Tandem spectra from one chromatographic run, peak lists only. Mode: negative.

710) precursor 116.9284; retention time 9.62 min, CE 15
54.959 <9> 77.034 <5> 82.991 <21> 99.926 <100>
100.097 <6> 100.852 <18> 101.100 <19> 101.119 <8>
110.036 <10> 113.872 <8> 116.928 <49>

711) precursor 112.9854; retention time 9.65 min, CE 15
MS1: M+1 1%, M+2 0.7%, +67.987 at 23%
99.924 <100> 99.928 <29> 100.076 <25> 108.100 <37>

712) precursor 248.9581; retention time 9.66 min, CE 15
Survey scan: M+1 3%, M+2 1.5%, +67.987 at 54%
141.001 <100> 148.054 <55> 159.893 <83> 181.043 <35>
196.010 <48> 197.059 <52> 207.090 <52> 233.092 <73>
233.246 <50>

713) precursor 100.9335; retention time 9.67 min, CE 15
83.933 <88> 100.933 <100>

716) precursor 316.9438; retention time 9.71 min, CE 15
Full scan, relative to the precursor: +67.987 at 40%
68.997 <26> 99.925 <23> 112.986 <50> 116.927 <74>
162.906 <46> 181.046 <45> 197.854 <23> 199.852 <100>
199.859 <25> 200.049 <27> 215.001 <33> 276.230 <27>
289.086 <45>

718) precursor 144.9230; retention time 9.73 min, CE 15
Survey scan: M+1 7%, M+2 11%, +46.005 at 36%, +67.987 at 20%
101.939 <100>

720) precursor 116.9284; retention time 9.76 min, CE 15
63.897 <13> 82.096 <6> 98.857 <10> 99.926 <100>
100.926 <8> 102.876 <8> 116.929 <27>

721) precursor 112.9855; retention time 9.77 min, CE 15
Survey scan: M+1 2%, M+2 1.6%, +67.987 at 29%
56.378 <14> 99.925 <100>

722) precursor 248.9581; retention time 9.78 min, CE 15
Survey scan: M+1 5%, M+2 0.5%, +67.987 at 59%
112.986 <100> 118.897 <67> 130.943 <69> 162.053 <70>
201.074 <73> 202.958 <87> 209.082 <57>

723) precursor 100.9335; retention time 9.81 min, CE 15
99.926 <100> 100.927 <62>

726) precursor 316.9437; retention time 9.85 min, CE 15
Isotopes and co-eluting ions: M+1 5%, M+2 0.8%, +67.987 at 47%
99.925 <82> 110.025 <36> 116.028 <100> 116.926 <31>
130.030 <28> 138.908 <67> 138.913 <39> 160.000 <21>
186.937 <41> 194.043 <21> 238.109 <29> 251.127 <42>
258.098 <37> 274.101 <37>

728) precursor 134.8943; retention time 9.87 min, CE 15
134.897 <100>

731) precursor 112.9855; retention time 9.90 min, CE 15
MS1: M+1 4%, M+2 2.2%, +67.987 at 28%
67.904 <100> 83.779 <39> 99.924 <83> 101.765 <39>

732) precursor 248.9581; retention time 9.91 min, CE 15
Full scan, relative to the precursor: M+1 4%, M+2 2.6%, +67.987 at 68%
112.984 <31> 140.940 <42> 158.918 <36> 165.017 <62>
165.076 <64> 168.870 <53> 196.055 <33> 231.993 <47>
232.959 <42> 232.968 <100>

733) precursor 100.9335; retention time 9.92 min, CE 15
83.930 <100> 100.932 <88>

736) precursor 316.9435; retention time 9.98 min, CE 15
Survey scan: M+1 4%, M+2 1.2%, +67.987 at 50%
52.958 <100> 96.961 <61> 111.046 <44> 112.988 <50>
116.925 <27> 116.928 <86> 175.953 <78> 181.991 <39>
220.979 <42> 224.032 <56> 228.885 <42> 291.248 <61>

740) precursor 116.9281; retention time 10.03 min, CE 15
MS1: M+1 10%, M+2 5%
50.071 <7> 58.901 <17> 59.992 <27> 68.969 <14>
78.016 <9> 83.931 <8> 99.926 <100> 100.923 <7>
101.929 <27> 102.872 <13> 104.932 <12> 107.047 <20>
114.070 <8> 116.927 <30>

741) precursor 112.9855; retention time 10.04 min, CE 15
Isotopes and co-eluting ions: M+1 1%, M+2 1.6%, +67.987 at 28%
99.925 <100>

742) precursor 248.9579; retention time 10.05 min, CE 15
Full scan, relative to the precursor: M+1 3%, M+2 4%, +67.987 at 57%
93.045 <62> 100.934 <62> 117.932 <28> 139.899 <100>
144.897 <66> 148.901 <38> 149.095 <42> 151.945 <51>
192.913 <42> 234.108 <49>

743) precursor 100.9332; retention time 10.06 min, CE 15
99.926 <100> 100.925 <23>

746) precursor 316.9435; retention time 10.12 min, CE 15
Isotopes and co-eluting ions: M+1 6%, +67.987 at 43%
112.985 <100> 116.928 <62> 116.932 <22> 127.017 <39>
131.123 <58> 134.896 <74> 138.911 <26> 147.076 <97>
201.832 <37> 265.091 <37> 311.066 <26>

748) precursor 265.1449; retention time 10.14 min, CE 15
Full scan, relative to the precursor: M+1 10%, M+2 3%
79.958 <6> 96.960 <18> 98.957 <10> 98.964 <3>
109.916 <4> 116.927 <7> 159.891 <5> 165.017 <7>
222.234 <4> 233.293 <3> 241.116 <4> 262.223 <5>
265.145 <100>

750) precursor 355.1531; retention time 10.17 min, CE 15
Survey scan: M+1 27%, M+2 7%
84.938 <5> 99.926 <30> 100.933 <11> 101.935 <5>
116.928 <100> 117.928 <11> 119.042 <3> 225.224 <4>
293.154 <10> 311.163 <29> 312.165 <4> 355.154 <99>

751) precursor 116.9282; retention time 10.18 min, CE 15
99.926 <100> 100.925 <69> 101.929 <67> 116.928 <88>

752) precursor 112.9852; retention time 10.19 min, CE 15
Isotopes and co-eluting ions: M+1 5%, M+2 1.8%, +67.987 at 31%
99.820 <35> 99.926 <100>

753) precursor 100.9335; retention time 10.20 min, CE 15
83.933 <37> 100.936 <100>

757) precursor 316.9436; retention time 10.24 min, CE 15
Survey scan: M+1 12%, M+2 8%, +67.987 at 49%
94.938 <100> 99.923 <44> 116.927 <49> 116.931 <43>
193.044 <51> 207.065 <62> 228.990 <44> 235.069 <90>
273.175 <87>

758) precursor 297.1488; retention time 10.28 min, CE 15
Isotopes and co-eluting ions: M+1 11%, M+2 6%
102.940 <6> 119.050 <5> 120.089 <3> 157.087 <4>
170.006 <3> 183.011 <52> 184.014 <8> 185.007 <4>
199.022 <5> 225.059 <4> 233.200 <3> 237.047 <3>
240.082 <2> 297.150 <100>

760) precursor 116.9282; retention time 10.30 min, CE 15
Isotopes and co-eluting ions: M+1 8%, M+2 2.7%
59.031 <26> 60.904 <19> 72.021 <15> 77.039 <20>
80.093 <10> 99.928 <100> 116.928 <72>

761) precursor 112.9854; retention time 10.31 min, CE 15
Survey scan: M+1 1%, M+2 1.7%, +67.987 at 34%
99.925 <100>

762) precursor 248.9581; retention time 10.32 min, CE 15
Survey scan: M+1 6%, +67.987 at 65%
95.937 <38> 133.053 <45> 138.029 <79> 143.150 <40>
182.081 <100> 207.051 <58>

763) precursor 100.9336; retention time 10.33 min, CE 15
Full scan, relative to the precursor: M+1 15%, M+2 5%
59.996 <100> 98.440 <39> 100.932 <73>

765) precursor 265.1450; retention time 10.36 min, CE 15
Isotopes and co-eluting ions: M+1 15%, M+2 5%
70.099 <10> 88.999 <5> 96.961 <73> 108.019 <6>
115.855 <17> 138.020 <8> 138.159 <6> 188.048 <6>
202.046 <6> 221.898 <6> 225.023 <5> 251.871 <9>
265.142 <100> 265.148 <55>

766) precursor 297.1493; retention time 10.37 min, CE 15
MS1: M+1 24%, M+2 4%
119.049 <14> 172.106 <3> 180.938 <3> 183.011 <78>
183.906 <3> 184.012 <9> 185.005 <6> 193.069 <6>
195.030 <2> 197.026 <5> 253.084 <3> 283.187 <3>
297.149 <100>

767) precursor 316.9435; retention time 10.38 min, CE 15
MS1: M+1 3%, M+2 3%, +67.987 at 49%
110.896 <29> 110.917 <44> 112.985 <100> 114.019 <27>
116.930 <29> 145.922 <27> 164.976 <27> 173.002 <25>
181.992 <56> 207.857 <39> 233.034 <29> 263.106 <58>
272.789 <49> 300.981 <44>

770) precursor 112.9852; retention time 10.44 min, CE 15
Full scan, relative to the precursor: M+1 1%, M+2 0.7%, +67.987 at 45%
60.005 <68> 61.080 <100> 99.926 <76> 104.142 <32>
106.869 <86>

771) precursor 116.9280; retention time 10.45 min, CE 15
99.926 <100> 100.925 <51> 116.926 <18>

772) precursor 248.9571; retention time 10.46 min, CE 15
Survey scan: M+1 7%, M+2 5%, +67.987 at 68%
79.306 <68> 126.353 <100> 205.380 <44> 232.826 <44>

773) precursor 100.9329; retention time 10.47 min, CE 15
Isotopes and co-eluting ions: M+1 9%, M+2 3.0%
66.705 <53> 100.932 <100>

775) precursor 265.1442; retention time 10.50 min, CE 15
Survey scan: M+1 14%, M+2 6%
56.961 <4> 79.956 <8> 95.952 <9> 96.960 <52>
98.952 <11> 168.891 <6> 180.917 <5> 210.773 <10>
218.997 <5> 219.104 <5> 219.208 <6> 241.937 <11>
251.757 <6> 265.146 <100>

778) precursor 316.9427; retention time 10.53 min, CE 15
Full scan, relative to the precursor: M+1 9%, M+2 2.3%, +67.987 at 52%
92.919 <17> 101.025 <56> 112.984 <100> 138.890 <17>

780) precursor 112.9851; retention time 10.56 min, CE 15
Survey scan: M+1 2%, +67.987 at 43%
54.111 <30> 58.185 <48> 58.504 <47> 58.743 <47>
58.903 <25> 59.479 <44> 71.374 <50> 73.337 <33>
77.243 <28> 79.764 <37> 99.926 <100> 106.553 <58>
110.085 <23>

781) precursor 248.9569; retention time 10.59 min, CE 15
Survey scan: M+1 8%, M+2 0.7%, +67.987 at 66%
77.998 <46> 95.951 <17> 99.926 <41> 112.986 <100>
114.936 <28> 181.006 <48>

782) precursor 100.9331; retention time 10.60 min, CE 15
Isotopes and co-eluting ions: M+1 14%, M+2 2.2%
99.925 <35> 100.924 <100> 100.933 <37>

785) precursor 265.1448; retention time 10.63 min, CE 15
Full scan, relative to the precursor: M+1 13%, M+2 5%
77.034 <5> 84.055 <5> 96.959 <20> 96.963 <6>
98.954 <13> 116.929 <5> 162.883 <11> 166.040 <7>
169.079 <9> 181.032 <7> 205.932 <7> 219.957 <8>
232.039 <7> 265.146 <100>

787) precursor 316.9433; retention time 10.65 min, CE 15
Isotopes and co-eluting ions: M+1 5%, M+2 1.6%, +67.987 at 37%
66.033 <31> 96.923 <31> 112.983 <91> 112.987 <48>
113.926 <33> 116.929 <100> 182.940 <59> 183.159 <37>
199.089 <37> 229.942 <43> 261.958 <47>

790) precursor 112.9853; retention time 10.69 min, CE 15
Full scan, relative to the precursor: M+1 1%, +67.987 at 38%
52.114 <39> 57.012 <98> 58.200 <64> 67.467 <100>
69.131 <46> 75.374 <27> 82.721 <38> 83.607 <66>
99.927 <75> 104.099 <29>

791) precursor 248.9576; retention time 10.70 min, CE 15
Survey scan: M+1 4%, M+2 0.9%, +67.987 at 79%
109.935 <43> 114.931 <61> 173.987 <37> 204.959 <100>

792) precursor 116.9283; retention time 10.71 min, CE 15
99.926 <100> 116.928 <97>

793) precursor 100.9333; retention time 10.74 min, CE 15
69.744 <100>

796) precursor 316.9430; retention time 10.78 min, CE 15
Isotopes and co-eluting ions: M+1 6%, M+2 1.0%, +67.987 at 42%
92.921 <25> 112.984 <100> 113.989 <37> 247.133 <42>
251.097 <38>

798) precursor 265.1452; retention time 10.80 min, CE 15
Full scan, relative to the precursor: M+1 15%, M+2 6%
96.960 <33> 98.939 <11> 99.925 <11> 115.915 <11>
138.020 <29> 162.968 <11> 197.027 <10> 199.846 <10>
265.144 <100>

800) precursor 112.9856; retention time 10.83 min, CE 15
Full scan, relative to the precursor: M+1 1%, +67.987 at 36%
57.072 <100> 62.006 <88> 86.076 <61> 92.919 <51>
99.922 <39> 99.927 <84> 107.917 <60>

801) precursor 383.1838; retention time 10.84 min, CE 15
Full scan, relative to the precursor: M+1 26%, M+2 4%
96.940 <14> 112.985 <33> 113.992 <47> 116.925 <20>
116.929 <76> 117.927 <18> 118.925 <15> 181.994 <14>
340.195 <15> 383.186 <100>

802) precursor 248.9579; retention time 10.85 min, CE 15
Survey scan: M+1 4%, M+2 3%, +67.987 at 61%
231.823 <100> 235.118 <90>

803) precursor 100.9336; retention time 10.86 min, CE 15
56.136 <100>

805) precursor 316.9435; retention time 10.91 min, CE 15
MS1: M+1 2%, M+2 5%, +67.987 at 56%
98.963 <100> 112.985 <83> 116.926 <45> 135.902 <21>
146.819 <35> 150.055 <29> 158.857 <27> 176.908 <20>
235.915 <43> 249.797 <39> 265.907 <50> 278.093 <29>
280.822 <20> 287.885 <32>

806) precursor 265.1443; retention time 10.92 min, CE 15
80.112 <7> 96.957 <11> 96.961 <11> 99.928 <15>
184.084 <7> 199.848 <25> 227.002 <7> 265.144 <100>

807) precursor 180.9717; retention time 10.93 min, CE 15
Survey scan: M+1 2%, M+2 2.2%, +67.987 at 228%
116.927 <48> 125.267 <100> 144.151 <33>

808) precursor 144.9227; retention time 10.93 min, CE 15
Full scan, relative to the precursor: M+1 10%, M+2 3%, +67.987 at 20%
86.340 <100>

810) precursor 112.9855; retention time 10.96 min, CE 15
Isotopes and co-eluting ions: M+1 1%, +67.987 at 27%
68.915 <36> 99.925 <22> 101.969 <54> 108.942 <33>
110.988 <100> 111.088 <22>

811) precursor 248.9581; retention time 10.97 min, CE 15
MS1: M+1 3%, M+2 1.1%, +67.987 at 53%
99.928 <74> 129.072 <100> 181.050 <47>

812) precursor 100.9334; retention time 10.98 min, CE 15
99.926 <54> 100.932 <100>

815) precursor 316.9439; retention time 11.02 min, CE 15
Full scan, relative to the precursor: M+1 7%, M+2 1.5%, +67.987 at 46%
56.036 <21> 82.887 <20> 112.986 <100> 123.920 <23>
127.050 <35> 166.017 <30> 195.183 <50> 209.890 <18>
213.909 <25> 231.773 <30> 270.217 <31> 284.123 <34>
287.143 <18> 291.962 <21>

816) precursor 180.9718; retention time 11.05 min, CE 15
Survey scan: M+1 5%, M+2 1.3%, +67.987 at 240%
86.961 <93> 94.916 <56> 153.654 <100> 177.332 <47>

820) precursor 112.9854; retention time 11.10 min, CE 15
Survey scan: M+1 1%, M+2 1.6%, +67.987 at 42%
52.815 <47> 57.876 <55> 78.061 <34> 84.527 <32>
90.666 <100> 92.539 <96> 93.390 <51>

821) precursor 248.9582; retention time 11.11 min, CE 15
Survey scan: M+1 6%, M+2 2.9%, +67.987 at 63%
116.925 <74> 116.929 <100> 193.014 <71> 208.699 <62>

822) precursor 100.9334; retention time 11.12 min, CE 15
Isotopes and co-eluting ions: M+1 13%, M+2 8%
83.931 <100> 84.360 <65> 100.937 <70>

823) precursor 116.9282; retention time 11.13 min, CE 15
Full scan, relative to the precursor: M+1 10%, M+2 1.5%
99.926 <100> 116.927 <42>

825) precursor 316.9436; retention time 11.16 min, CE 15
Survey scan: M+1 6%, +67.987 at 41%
61.917 <65> 68.091 <43> 78.087 <35> 109.025 <50>
112.984 <100> 143.111 <52> 216.039 <57> 221.014 <48>
226.988 <47> 256.746 <38> 273.153 <52> 291.999 <35>
295.318 <35> 297.968 <47>

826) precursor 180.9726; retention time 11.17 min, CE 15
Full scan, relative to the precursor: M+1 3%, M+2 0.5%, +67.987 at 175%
94.030 <66> 139.949 <100>

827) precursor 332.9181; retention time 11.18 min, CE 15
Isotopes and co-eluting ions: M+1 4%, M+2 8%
112.986 <87> 144.903 <35> 177.037 <57> 182.204 <46>
193.051 <72> 199.022 <39> 238.082 <98> 250.062 <63>
261.081 <100> 265.044 <35>

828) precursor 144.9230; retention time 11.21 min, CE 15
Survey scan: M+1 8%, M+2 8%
100.929 <100>

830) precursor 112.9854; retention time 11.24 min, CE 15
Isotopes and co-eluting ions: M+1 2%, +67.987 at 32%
57.077 <16> 62.049 <15> 74.987 <16> 99.926 <100>

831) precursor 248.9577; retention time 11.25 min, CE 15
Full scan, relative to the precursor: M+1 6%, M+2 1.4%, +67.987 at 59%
123.037 <69> 133.057 <100> 159.962 <76> 205.161 <52>

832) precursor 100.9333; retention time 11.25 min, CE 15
53.806 <32> 89.786 <100>

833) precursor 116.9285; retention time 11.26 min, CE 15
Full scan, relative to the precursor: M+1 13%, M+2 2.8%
99.925 <94> 116.926 <100>

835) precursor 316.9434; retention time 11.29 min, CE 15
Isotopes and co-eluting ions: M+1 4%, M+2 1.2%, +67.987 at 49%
59.016 <100> 99.021 <50> 112.985 <41> 122.934 <50>
157.028 <34> 181.048 <57> 192.053 <44> 198.091 <56>
199.775 <41> 202.998 <43> 229.081 <71> 274.003 <34>
301.849 <30> 302.076 <70>

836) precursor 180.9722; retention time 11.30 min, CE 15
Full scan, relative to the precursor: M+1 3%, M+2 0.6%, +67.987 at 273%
53.873 <100> 152.340 <74>

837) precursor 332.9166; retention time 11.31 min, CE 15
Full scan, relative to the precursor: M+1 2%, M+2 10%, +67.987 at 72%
112.985 <100> 160.917 <38> 164.083 <76> 172.996 <51>
178.045 <42> 247.917 <36> 265.040 <33> 273.027 <74>
313.995 <47>

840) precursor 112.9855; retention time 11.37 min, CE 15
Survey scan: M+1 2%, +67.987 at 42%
50.807 <26> 59.745 <43> 69.007 <26> 71.661 <39>
76.510 <60> 88.604 <100> 95.490 <28> 97.412 <56>
98.485 <28> 99.926 <58>

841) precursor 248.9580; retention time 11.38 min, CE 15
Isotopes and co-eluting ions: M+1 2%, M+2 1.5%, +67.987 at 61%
112.987 <100> 116.926 <85> 142.826 <61> 181.048 <93>
187.992 <81> 232.942 <77> 234.108 <57>

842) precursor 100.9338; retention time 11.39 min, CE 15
57.262 <91> 100.936 <100>

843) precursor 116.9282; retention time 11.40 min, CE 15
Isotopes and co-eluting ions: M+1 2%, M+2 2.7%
116.927 <100>

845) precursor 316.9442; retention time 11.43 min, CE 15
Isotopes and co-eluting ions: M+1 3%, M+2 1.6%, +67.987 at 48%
52.897 <62> 71.910 <74> 96.901 <38> 112.982 <51>
112.987 <53> 115.080 <71> 116.929 <45> 136.989 <42>
137.078 <100> 168.031 <40> 178.050 <70> 255.795 <49>
282.728 <48> 292.200 <50>

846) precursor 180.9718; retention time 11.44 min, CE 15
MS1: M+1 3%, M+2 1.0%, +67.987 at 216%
65.003 <56> 119.033 <100> 168.046 <96>

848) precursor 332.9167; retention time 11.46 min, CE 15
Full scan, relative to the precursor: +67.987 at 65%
110.997 <100> 112.985 <78> 165.054 <43> 167.031 <59>
173.967 <54> 197.041 <65> 261.088 <62> 263.081 <41>
290.216 <68>

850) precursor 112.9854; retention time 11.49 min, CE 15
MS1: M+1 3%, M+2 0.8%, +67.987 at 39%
64.083 <31> 68.925 <100> 69.102 <29> 84.910 <38>
85.877 <54> 95.920 <69> 99.086 <37>

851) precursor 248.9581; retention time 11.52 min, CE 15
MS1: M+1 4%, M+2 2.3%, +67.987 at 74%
98.022 <36> 129.900 <35> 149.000 <100> 194.008 <40>
234.115 <90>

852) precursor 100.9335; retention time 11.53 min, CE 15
99.927 <100> 100.935 <100>

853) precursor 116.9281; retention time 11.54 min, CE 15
99.926 <100> 116.929 <87>

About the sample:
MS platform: Waters SYNAPT G2-S
